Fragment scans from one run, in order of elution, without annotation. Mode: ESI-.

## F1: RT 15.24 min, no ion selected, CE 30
**+++ [40-100%]** 493.354 / 465.379 / 283.264 / 255.234 / 130.945 / 100.933
**++ [10-40%]** 835.537 / 494.352 / 459.330 / 112.982

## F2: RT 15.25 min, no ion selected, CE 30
**+++ [40-100%]** 861.562 / 747.533 / 699.487 / 493.360 / 465.375 / 459.330 / 283.267 / 255.238 / 130.944 / 100.933

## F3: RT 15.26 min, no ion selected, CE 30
**+++ [40-100%]** 786.533 / 479.354 / 283.264 / 130.943 / 100.933
**++ [10-40%]** 747.521 / 699.490 / 465.373 / 255.230 / 112.985

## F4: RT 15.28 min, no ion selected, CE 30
**+++ [40-100%]** 861.546 / 787.538 / 786.543 / 699.505 / 479.357 / 283.260 / 130.945 / 100.934
**++ [10-40%]** 255.235 / 112.986

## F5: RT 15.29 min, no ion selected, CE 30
**+++ [40-100%]** 786.540 / 699.497 / 479.368 / 283.263 / 255.234 / 130.944 / 100.932
**++ [10-40%]** 861.561 / 459.327 / 112.982

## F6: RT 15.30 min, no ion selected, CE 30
**+++ [40-100%]** 786.540 / 699.486 / 479.370 / 283.262 / 255.233 / 130.945 / 100.933
**++ [10-40%]** 459.328 / 279.238 / 112.986

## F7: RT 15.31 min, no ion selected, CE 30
**+++ [40-100%]** 699.495 / 507.363 / 479.378 / 283.268 / 255.233 / 130.945 / 112.984 / 100.934
**++ [10-40%]** 786.544 / 459.326

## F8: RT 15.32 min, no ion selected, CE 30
**+++ [40-100%]** 710.477 / 699.491 / 507.358 / 479.379 / 459.337 / 283.264 / 255.233 / 130.946 / 112.986 / 100.933

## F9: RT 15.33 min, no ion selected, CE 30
**+++ [40-100%]** 738.530 / 699.487 / 507.357 / 479.392 / 459.339 / 283.263 / 255.230 / 130.942 / 112.985 / 100.932

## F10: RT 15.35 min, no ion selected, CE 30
**+++ [40-100%]** 699.485 / 688.493 / 507.352 / 459.328 / 283.262 / 255.234 / 227.201 / 130.943 / 112.986 / 100.933

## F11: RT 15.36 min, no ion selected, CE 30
**+++ [40-100%]** 689.499 / 688.496 / 507.350 / 283.263 / 279.231 / 255.235 / 253.217 / 227.202 / 112.984 / 100.933

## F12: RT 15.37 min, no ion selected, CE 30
**+++ [40-100%]** 764.517 / 736.493 / 689.507 / 688.491 / 507.352 / 459.332 / 283.261 / 279.228 / 253.221 / 112.988

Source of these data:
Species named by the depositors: Drosophila melanogaster
Acquired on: Waters Xevo QTofMS
Run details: sex: male; organism: Drosophila melanogaster; strain: w1118
Study: Metabolomic analysis of lipt2 mutants in drosophila melanogaster
Accession: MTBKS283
